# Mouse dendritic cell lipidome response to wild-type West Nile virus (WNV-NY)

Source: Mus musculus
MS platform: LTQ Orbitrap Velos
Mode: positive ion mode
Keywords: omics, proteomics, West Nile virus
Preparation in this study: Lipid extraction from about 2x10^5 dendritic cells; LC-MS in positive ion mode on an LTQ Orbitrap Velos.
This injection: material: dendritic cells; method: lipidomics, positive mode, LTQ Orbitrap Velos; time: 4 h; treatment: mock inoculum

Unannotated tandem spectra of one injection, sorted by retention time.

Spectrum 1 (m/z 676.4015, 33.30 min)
191.055 [167]
395.312 [30]
486.273 [97]
564.307 [118]
620.372 [1000]
621.285 [23]

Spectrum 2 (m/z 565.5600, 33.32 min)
265.244 [21]
282.314 [592]
283.304 [1000]
284.304 [603]
335.227 [36]
377.236 [24]
509.322 [141]

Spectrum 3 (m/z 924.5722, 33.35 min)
288.340 [154]
601.542 [108]
630.465 [93]
642.360 [61]
643.426 [1000]
697.372 [97]
887.962 [77]
889.255 [91]
906.791 [344]
907.454 [130]

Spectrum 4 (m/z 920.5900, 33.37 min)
582.480 [40]
583.300 [62]
637.365 [372]
638.351 [957]
639.355 [1000]
640.237 [45]
903.672 [201]

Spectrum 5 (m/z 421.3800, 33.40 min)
140.083 [263]
157.131 [1000]
386.396 [35]
402.460 [40]
403.435 [121]
404.391 [325]
421.384 [123]

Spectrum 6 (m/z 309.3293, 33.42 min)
165.153 [50]
213.266 [38]
225.171 [47]
239.259 [43]
253.195 [36]
273.285 [127]
274.267 [341]
277.215 [65]
291.260 [487]
292.269 [1000]

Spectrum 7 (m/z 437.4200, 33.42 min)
139.113 [52]
154.124 [38]
156.140 [1000]
171.151 [41]
172.155 [22]
173.167 [296]
392.393 [25]
402.377 [90]
420.388 [553]
437.414 [62]

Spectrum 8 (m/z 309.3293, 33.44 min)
137.139 [45]
184.222 [32]
198.235 [35]
207.261 [30]
251.314 [30]
253.097 [72]
273.322 [108]
274.249 [400]
291.268 [539]
292.253 [1000]

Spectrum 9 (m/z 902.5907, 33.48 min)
309.178 [52]
455.306 [66]
592.696 [119]
603.915 [251]
621.467 [1000]
666.394 [144]
784.570 [92]
873.138 [65]
885.688 [142]
902.604 [112]

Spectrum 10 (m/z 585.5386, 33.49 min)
219.194 [383]
221.239 [386]
304.322 [333]
353.127 [321]
443.965 [379]
509.544 [391]
512.608 [451]
564.040 [303]
567.375 [686]
568.512 [1000]

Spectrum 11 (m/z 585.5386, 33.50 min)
220.191 [309]
306.760 [280]
444.724 [733]
456.318 [259]
525.297 [404]
528.228 [249]
529.322 [990]
567.298 [1000]
568.414 [413]
576.612 [270]

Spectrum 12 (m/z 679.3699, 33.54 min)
177.119 [868]
178.100 [429]
184.088 [738]
398.343 [562]
538.639 [381]
603.497 [329]
623.419 [1000]
660.965 [514]
661.583 [783]
662.511 [564]
